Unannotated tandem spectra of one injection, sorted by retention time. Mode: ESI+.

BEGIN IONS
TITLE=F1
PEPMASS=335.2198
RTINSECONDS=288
85.0586 287
107.0499 225
151.0981 337
156.9156 300
160.9226 312
197.9864 312
277.1718 325
281.8788 275
282.2216 237
305.2151 287
313.0872 375
313.2182 237
319.0992 225
322.6743 250
325.0978 450
331.2197 250
332.2531 375
335.2170 999
END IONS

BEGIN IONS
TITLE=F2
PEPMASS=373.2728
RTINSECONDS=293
133.1033 322
163.9436 268
212.9133 436
229.9183 422
243.9408 302
247.9291 442
255.2127 349
271.9313 315
289.9424 322
298.1467 268
330.2034 302
337.2522 335
349.0079 510
355.2589 999
356.2681 831
360.0067 275
371.2854 302
373.2690 845
END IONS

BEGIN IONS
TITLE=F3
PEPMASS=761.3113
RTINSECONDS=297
131.1200 95
192.0989 84
200.9838 103
239.1134 84
267.9417 82
299.1379 999
300.1414 145
467.2430 103
475.1705 536
476.1757 205
477.3093 105
583.2582 116
597.3527 121
622.0289 82
694.5591 79
740.0000 79
742.0501 87
759.2872 124
END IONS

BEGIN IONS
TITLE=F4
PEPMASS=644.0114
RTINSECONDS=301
81.0701 76
188.9141 64
190.9606 71
246.9056 64
273.9492 57
299.1367 137
301.1304 78
334.8566 64
489.1288 59
534.0937 92
561.4589 76
573.0860 76
595.7701 80
604.9821 66
608.0319 73
615.6934 99
641.4443 66
644.0094 999
END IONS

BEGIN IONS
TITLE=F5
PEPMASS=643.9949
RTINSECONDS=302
183.0796 312
209.0555 362
288.9235 512
304.1181 475
331.9494 412
361.0979 400
369.2781 337
432.1191 312
442.2861 312
467.9090 325
486.5446 337
535.0898 350
541.7973 425
553.2126 337
565.2151 524
602.0258 787
640.9985 999
641.2791 500
END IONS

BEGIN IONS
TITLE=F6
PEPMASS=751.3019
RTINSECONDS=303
240.9926 93
337.1206 127
357.2821 63
426.5243 60
432.0820 83
437.0992 65
437.1938 999
438.1946 234
438.8168 67
468.7151 58
482.7670 72
484.2940 79
602.0424 74
622.0212 81
632.5317 83
647.4587 81
658.9992 58
667.0399 70
END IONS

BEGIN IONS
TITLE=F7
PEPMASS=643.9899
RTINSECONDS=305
154.0110 336
261.0766 379
286.9853 347
384.1907 315
421.2614 347
454.0861 336
467.0339 347
496.7398 295
527.5176 379
554.3514 295
588.5034 315
602.0202 400
609.3787 305
628.0044 305
640.5705 336
641.0051 999
641.2785 357
641.5091 494
END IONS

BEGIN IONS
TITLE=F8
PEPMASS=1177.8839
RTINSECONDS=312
175.1462 23
195.1363 21
275.1995 27
339.2666 35
357.2767 999
358.2804 263
359.2861 32
375.2878 129
376.2929 26
785.5916 336
786.5964 198
787.6027 44
END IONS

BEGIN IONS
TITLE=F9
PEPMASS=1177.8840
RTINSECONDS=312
221.1520 23
275.2000 33
321.2577 21
339.2684 39
357.2762 999
358.2395 32
358.2808 238
375.2946 138
376.2831 25
749.5734 38
785.5908 311
786.5929 135
787.5947 47
END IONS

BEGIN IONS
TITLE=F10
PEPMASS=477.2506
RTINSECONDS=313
144.0654 51
212.0862 71
287.1051 47
331.1250 66
395.2327 61
409.1334 52
413.2361 386
414.2458 49
431.2410 317
432.2449 73
449.2523 999
450.2639 423
451.2609 100
467.2269 64
467.2706 166
468.2650 56
469.2809 61
477.2501 93
END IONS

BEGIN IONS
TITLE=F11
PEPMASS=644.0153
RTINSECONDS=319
196.9416 77
220.0190 64
251.1129 64
352.9633 68
414.2981 66
455.1559 68
511.0963 68
543.0109 64
594.6345 77
602.0321 171
615.7097 64
617.7044 81
624.5932 66
631.5177 68
641.0403 73
641.2886 86
641.3717 71
644.0096 999
END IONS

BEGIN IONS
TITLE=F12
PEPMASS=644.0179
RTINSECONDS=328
165.1288 92
173.0712 104
208.9389 98
219.0953 82
221.1112 89
292.9024 159
334.0602 79
341.0887 92
356.0138 82
359.1841 86
362.1943 82
370.1605 101
371.9779 82
453.9569 110
473.1927 89
491.0215 147
598.0250 131
644.0145 999
END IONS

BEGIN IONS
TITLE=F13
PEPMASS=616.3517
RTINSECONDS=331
243.9392 602
245.9340 999
246.9155 508
247.9332 485
274.9273 585
285.9482 546
286.0646 814
287.9422 770
289.9420 620
331.9510 735
351.9648 438
391.9709 402
393.9694 555
413.9783 688
475.9926 582
477.9881 620
540.0047 917
558.0179 505
END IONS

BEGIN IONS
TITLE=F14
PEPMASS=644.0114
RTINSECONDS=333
151.0768 86
162.0442 86
206.9785 93
208.0872 83
210.8974 83
235.0092 86
236.8992 83
250.9801 123
285.0811 96
337.2025 116
432.0540 86
514.0886 86
537.6257 100
576.2994 106
601.9986 110
608.0219 100
622.0237 100
644.0132 999
END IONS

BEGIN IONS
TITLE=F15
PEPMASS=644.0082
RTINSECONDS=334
129.0964 87
146.0896 73
224.9734 76
232.0923 106
251.8774 68
283.2448 76
286.0627 71
286.9904 114
392.0109 87
478.5841 71
514.8033 112
531.3841 87
551.1812 106
601.1918 76
611.6691 71
634.7786 82
641.0013 114
644.0111 999
END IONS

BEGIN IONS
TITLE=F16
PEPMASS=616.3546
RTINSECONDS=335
212.9098 378
243.9410 924
245.9359 946
246.9170 643
247.9308 999
267.9384 531
269.9319 437
285.9477 368
287.9467 546
289.9383 368
309.9482 428
329.9594 428
393.9698 724
395.9607 406
413.9761 381
475.9959 412
477.9857 490
540.0115 887
END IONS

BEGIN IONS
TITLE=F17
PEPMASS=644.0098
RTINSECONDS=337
167.0839 75
186.0717 72
204.0875 98
233.0334 78
233.1367 101
435.1707 78
449.9278 98
455.0384 89
479.1830 101
539.2704 95
557.2858 101
568.0092 75
569.2691 118
603.0754 86
615.1545 98
623.0613 83
640.4399 112
644.0112 999
END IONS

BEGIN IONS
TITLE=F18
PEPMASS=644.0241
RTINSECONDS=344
213.9684 99
256.8819 93
274.9292 105
275.1771 118
436.8286 105
441.1254 102
524.2637 96
540.2712 152
558.2908 130
578.0177 93
580.2791 93
582.2089 102
591.1982 99
598.3223 118
606.6784 105
610.8231 93
641.0020 133
644.0145 999
END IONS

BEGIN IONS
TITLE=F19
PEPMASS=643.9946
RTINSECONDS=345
95.0765 483
100.9909 699
103.0456 399
184.0702 549
186.0404 449
189.0036 383
190.9502 533
371.1579 399
521.2630 383
539.2952 999
557.2747 766
567.3590 433
593.2918 416
599.1307 433
600.3423 516
622.0115 682
634.6486 466
641.4914 732
END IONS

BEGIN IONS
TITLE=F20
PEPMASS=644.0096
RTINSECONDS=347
127.0384 75
136.9247 115
195.9550 112
280.2334 115
317.0678 129
486.1487 86
496.6008 95
508.8744 112
521.2658 86
539.2699 161
541.2568 80
557.2896 95
592.2500 109
606.4852 83
621.3294 123
629.0753 77
640.9999 106
644.0113 999
END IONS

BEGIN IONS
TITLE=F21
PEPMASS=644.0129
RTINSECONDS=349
109.0282 55
164.9154 52
207.0051 101
211.9686 47
213.9669 69
287.9493 49
290.9077 49
309.9218 50
317.0554 62
434.4174 55
504.7190 59
539.2057 78
539.2706 215
550.3880 66
557.2687 54
587.8590 57
621.6136 54
644.0114 999
END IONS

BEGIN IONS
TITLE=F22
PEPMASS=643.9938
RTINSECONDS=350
154.9316 544
195.9609 619
206.9987 544
213.9669 556
281.0518 720
317.0597 999
471.2283 417
504.2567 392
508.2838 392
520.5328 442
521.6382 455
539.2985 405
540.2800 683
557.2815 594
558.2739 581
593.0739 392
598.3246 392
622.3360 430
END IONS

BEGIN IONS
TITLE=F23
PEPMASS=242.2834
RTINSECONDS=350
154.9334 55
188.0101 82
195.1778 134
216.0518 82
242.2811 999
END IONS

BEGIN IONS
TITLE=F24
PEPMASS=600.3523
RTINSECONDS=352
136.0744 522
154.0873 157
172.0955 275
190.1042 123
224.9656 125
234.0429 148
252.0636 95
308.0840 97
313.2328 97
313.2736 999
341.3001 294
342.3034 95
454.2842 88
546.3125 971
547.3262 372
564.3364 213
565.3314 90
600.3508 483
END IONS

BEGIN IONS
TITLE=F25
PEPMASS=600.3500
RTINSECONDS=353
136.0762 359
154.0856 306
155.0057 147
173.0243 101
308.0920 162
313.2728 999
314.2754 199
341.3083 573
473.8976 86
528.3124 151
546.3143 762
546.3668 99
547.3193 390
564.3345 97
565.3318 92
583.3015 94
583.3329 107
600.3480 332
END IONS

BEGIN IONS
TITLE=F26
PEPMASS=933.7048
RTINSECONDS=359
212.0963 59
254.0914 52
261.1006 155
262.0967 54
337.2048 458
338.2051 103
355.2139 863
356.2176 84
373.2210 71
391.0257 52
449.7701 59
476.1953 80
476.2707 117
583.2570 57
635.4540 999
636.4599 315
637.4700 66
910.0093 56
END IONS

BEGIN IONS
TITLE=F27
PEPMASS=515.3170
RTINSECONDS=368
86.1032 107
104.1073 433
136.9350 76
146.9822 107
161.8902 56
173.0307 56
184.0520 64
198.9614 81
283.2678 59
313.2726 127
341.3016 385
342.3033 64
459.2503 555
460.2555 68
475.3170 86
478.3161 61
493.7677 54
515.3212 999
END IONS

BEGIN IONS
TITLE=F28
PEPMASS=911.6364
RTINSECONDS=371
104.1082 117
233.1768 69
244.2511 62
291.1167 62
359.1313 66
438.7978 73
457.7245 66
463.3020 85
483.6967 96
484.2810 73
544.7980 78
612.2969 66
615.7119 85
689.8784 64
805.2593 76
866.9846 64
909.5193 108
911.6379 999
END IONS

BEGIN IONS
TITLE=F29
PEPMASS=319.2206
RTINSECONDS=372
89.0617 38
104.1086 43
121.1027 41
123.1161 49
129.1022 35
133.0634 46
149.1320 53
198.9721 35
205.1204 40
233.0752 38
249.1621 52
273.0817 47
280.9206 37
285.1416 49
297.1495 34
303.2675 50
317.1208 34
319.2248 999
END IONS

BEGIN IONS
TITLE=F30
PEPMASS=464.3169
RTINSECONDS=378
85.1051 318
164.0692 274
222.2209 230
292.2973 892
293.2941 274
294.3159 247
297.2989 318
306.2808 292
324.2814 300
327.2894 999
364.1006 353
381.1941 274
390.2787 442
392.2993 274
423.0437 283
433.8207 239
446.3010 468
450.2943 292
END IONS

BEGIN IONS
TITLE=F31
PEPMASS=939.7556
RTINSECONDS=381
321.2093 84
322.2125 26
323.2561 28
339.2190 411
340.2242 73
345.2394 59
357.2292 431
358.2302 81
375.2422 212
376.2466 63
639.4875 999
640.4918 414
641.4901 75
END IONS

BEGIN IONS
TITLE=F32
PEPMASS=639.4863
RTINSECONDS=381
153.0502 46
250.9322 52
268.1533 46
283.1906 47
321.2039 65
339.2212 999
340.2202 118
341.2227 63
343.6575 57
357.2287 782
358.2342 198
374.8738 50
375.0949 60
375.2365 601
376.2429 90
495.4386 46
557.9835 52
639.4856 923
END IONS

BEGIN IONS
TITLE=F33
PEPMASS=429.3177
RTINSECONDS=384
85.0273 125
135.0719 82
150.0629 89
154.9443 82
266.9032 73
307.8372 95
343.1340 107
350.3212 98
357.2314 86
359.2115 92
370.1920 89
373.2273 86
374.1943 73
380.1585 76
402.2407 76
426.8346 134
427.3550 128
429.3200 999
END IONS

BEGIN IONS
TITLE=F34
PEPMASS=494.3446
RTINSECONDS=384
98.9855 101
104.1126 79
124.9987 86
127.0760 68
143.9989 72
184.0731 999
248.0706 70
253.3107 64
309.1947 68
322.3393 79
323.1409 72
353.2996 160
432.6671 64
440.9887 61
464.6845 66
471.9510 72
473.5586 70
478.3300 86
END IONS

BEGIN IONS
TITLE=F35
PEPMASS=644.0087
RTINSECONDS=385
124.1207 82
138.0541 124
140.0695 192
165.0918 103
170.0489 100
177.0194 89
184.0734 148
202.0873 93
207.0030 86
317.0723 93
346.3849 86
472.6635 113
483.3741 82
500.7144 120
563.0065 96
602.9753 86
607.8259 93
644.0079 999
END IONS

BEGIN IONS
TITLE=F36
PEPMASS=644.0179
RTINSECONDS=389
109.0293 285
138.0546 316
143.0465 296
184.0650 877
207.0016 387
212.9845 275
225.0115 285
284.0736 275
317.0545 571
320.9760 377
343.2235 999
344.1597 275
355.2373 316
508.4744 285
572.5581 347
579.1773 285
640.8389 285
642.5156 296
END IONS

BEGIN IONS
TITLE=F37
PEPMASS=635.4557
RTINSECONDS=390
263.2151 34
303.8952 54
311.2227 54
317.2041 51
321.2397 473
322.2396 73
337.1059 124
337.1519 35
337.2064 90
351.7374 39
355.2130 999
356.2176 155
357.2217 47
373.2232 789
374.2198 106
441.3349 41
486.8453 40
635.4551 872
END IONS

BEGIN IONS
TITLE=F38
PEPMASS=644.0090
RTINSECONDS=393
163.9781 90
184.0725 139
220.0373 87
238.9142 76
264.2676 132
432.0102 111
443.2782 108
463.2101 121
494.9055 87
499.9809 90
505.0135 97
513.2815 108
548.7343 94
641.3968 80
641.4297 83
641.4940 80
642.4972 125
644.0120 999
END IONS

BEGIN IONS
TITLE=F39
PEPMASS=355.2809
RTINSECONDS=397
89.0434 56
95.0831 68
121.0985 60
161.1306 60
163.1427 51
239.0054 73
245.2205 107
246.2294 96
263.2370 222
296.9269 53
297.1861 68
303.1812 71
304.0453 83
324.0235 62
331.2933 128
338.3312 98
346.1982 92
355.2767 999
END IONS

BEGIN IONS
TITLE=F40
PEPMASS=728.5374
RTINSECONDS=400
131.0010 29
149.0118 27
197.1187 35
206.1220 42
243.1411 75
337.2047 95
338.2050 22
374.2574 485
374.7589 259
375.2600 71
377.2649 999
378.2684 161
551.3976 168
551.8997 126
552.4007 52
END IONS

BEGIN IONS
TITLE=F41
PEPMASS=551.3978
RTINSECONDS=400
131.0013 53
149.0128 83
197.1186 61
206.1223 97
223.0485 24
243.1425 84
263.2346 49
319.1920 57
337.2048 121
338.2069 26
374.2566 999
374.7593 439
375.2584 167
375.7544 20
376.2579 40
548.4019 20
END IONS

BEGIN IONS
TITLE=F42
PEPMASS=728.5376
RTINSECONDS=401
149.0119 22
197.1180 22
206.1227 26
243.1402 62
319.1920 23
337.2039 50
374.2568 451
374.7600 196
375.2598 74
375.7647 23
377.2646 999
378.2674 155
551.3976 168
551.8977 105
552.4033 31
END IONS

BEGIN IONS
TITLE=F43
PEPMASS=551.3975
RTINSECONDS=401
104.1082 31
112.0091 23
112.0289 37
149.0112 26
184.0706 96
206.1242 89
243.1399 89
263.2332 32
319.1975 43
337.2010 197
355.2178 30
371.2241 32
374.2570 999
374.7591 499
375.2545 136
375.7728 25
376.2585 48
548.3765 30
END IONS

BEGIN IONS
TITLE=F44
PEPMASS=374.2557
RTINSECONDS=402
99.0227 91
111.0811 73
116.0336 70
130.9996 94
149.0115 333
150.1153 75
167.0183 156
191.0778 70
206.1226 166
243.1594 120
287.1168 112
319.1913 135
337.2066 307
337.8659 70
355.2131 83
358.0149 86
372.2900 203
374.2552 999
END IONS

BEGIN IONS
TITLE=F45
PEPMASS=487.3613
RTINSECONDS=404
95.0855 25
124.9759 31
180.1001 23
184.0752 24
279.1284 24
299.2601 41
313.2736 125
314.2725 50
336.3020 25
337.2035 38
376.2382 28
415.6508 32
443.2481 34
444.7446 33
451.2081 28
466.5256 28
484.3983 27
487.3582 999
END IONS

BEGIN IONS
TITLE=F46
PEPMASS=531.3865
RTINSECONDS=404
84.0868 46
163.1457 46
172.9499 63
177.0200 63
194.9990 78
223.0477 57
239.2512 56
278.2384 48
299.0139 46
307.1452 46
337.2029 115
338.2099 70
355.2087 56
393.2291 69
438.2981 54
465.2870 109
466.3409 65
531.3904 999
END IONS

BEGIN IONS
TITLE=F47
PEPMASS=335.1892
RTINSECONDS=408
139.0378 328
146.9959 457
164.9988 285
172.9563 371
179.0535 357
197.0459 285
197.1225 342
198.9970 314
207.0074 342
219.1774 300
231.0181 285
240.0661 414
243.0463 428
251.0155 314
281.0855 400
309.8791 285
333.1555 999
333.3389 314
END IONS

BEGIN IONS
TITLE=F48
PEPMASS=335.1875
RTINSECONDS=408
83.0846 239
101.0994 195
127.1408 271
149.0119 239
218.9032 271
219.8681 250
222.0311 228
232.0549 206
245.0143 250
252.0630 228
257.9967 228
271.2079 217
277.0633 271
295.0962 217
295.2224 195
322.2724 348
333.1485 999
335.1876 261
END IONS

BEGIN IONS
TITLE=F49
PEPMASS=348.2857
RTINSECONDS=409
130.0520 52
139.0072 38
151.9364 45
159.1249 49
183.1040 63
213.0236 36
216.0105 54
285.1737 58
286.1758 38
287.6829 40
288.1400 36
303.1802 581
304.1904 87
321.1857 192
327.2545 45
330.2475 49
346.3148 49
348.2851 999
END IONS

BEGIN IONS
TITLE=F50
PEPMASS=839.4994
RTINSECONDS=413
126.0566 272
138.0546 275
144.0634 139
168.0650 148
186.0746 118
204.0836 999
264.2692 254
265.2649 145
282.2762 118
350.1524 189
436.3206 121
512.1946 198
522.0876 108
618.5789 167
620.5886 244
636.5929 152
682.6297 210
835.5670 114
END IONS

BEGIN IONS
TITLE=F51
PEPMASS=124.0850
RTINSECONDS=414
81.0704 67
124.0844 999
END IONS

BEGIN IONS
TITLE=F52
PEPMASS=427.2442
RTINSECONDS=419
82.9430 83
85.0302 100
97.1042 90
101.0724 100
158.9653 90
168.0909 138
255.1628 90
264.2700 83
291.2156 90
307.3221 83
315.1159 93
336.3242 194
369.2000 135
386.7484 93
423.9642 107
425.2019 86
425.3008 86
427.2429 999
END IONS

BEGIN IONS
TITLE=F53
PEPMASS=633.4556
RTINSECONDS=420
176.0232 74
184.0738 80
185.0949 65
268.2951 74
275.7606 114
280.2612 65
285.2371 71
343.2083 71
355.3148 65
365.2445 74
418.3039 92
424.6900 83
481.7405 80
494.5491 102
546.3761 120
597.1855 77
629.5106 77
633.4559 999
END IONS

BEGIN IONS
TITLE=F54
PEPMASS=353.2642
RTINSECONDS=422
85.1017 44
95.0846 32
131.0871 45
235.1717 33
263.8354 38
278.1366 46
311.1544 29
313.2878 53
330.6714 38
330.7430 47
330.9366 39
331.2969 68
332.3145 61
338.3403 60
340.2624 38
351.0619 32
351.2312 79
353.2634 999
END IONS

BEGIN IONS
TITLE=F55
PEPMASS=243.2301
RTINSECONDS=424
83.0878 104
85.1051 232
86.0340 76
96.9883 80
125.0988 73
135.1190 73
139.1118 114
139.1516 125
145.1225 76
149.1296 80
152.9574 111
157.1201 128
163.1479 80
195.1770 135
198.0508 125
205.1151 121
227.1841 76
243.2281 999
END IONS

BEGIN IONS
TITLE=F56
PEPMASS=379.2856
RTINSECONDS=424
155.0151 743
184.0730 534
203.0206 999
236.1744 628
252.7729 813
254.1377 581
270.0133 534
299.1435 604
303.2697 651
329.1259 558
335.1791 813
356.1836 720
357.2516 906
374.2710 674
377.1178 628
377.2610 720
377.3124 651
377.3472 604
END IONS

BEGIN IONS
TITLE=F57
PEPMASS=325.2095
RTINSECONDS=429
85.0652 81
133.0996 49
135.1164 81
137.0323 133
137.0931 62
151.1071 111
181.0220 51
185.1265 60
212.1127 57
226.1779 51
236.2381 49
240.1555 60
245.0365 81
261.2552 49
263.2451 60
323.1817 57
323.2376 54
325.2090 999
END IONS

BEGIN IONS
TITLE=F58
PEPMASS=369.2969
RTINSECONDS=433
80.9503 68
86.0611 77
95.0860 65
105.1242 65
119.0922 74
130.9714 59
187.0709 77
207.1313 88
228.2002 56
238.9321 59
254.2896 71
260.0106 56
282.0726 100
292.3033 56
316.2650 59
321.1984 53
353.3503 103
369.2941 999
END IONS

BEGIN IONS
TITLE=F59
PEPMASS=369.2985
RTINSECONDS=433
84.0907 62
109.0835 66
116.0687 48
153.1525 76
165.1633 52
190.0227 42
208.1299 58
210.9198 42
212.9188 42
244.0715 58
252.9266 48
282.9552 62
310.3213 42
312.2047 64
324.3304 100
340.1837 52
367.2913 44
369.2947 999
END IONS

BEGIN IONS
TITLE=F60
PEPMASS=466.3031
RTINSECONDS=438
84.0854 445
98.9845 413
140.0676 510
155.0122 673
182.9827 337
198.0491 304
205.0862 510
294.3158 999
295.3222 663
312.3321 402
321.2410 293
366.1719 402
401.0177 326
423.2902 337
425.3074 358
428.3650 358
448.3255 880
449.2913 304
END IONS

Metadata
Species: Homo sapiens
Instrument: impact
Method: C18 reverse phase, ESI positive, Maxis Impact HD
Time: day 24
Extract: ethanol-water (9:1)
Clinical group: healthy
Material: feces
Dataset: Malawi Legume Study
Tags: Stool, metabolomics
MassIVE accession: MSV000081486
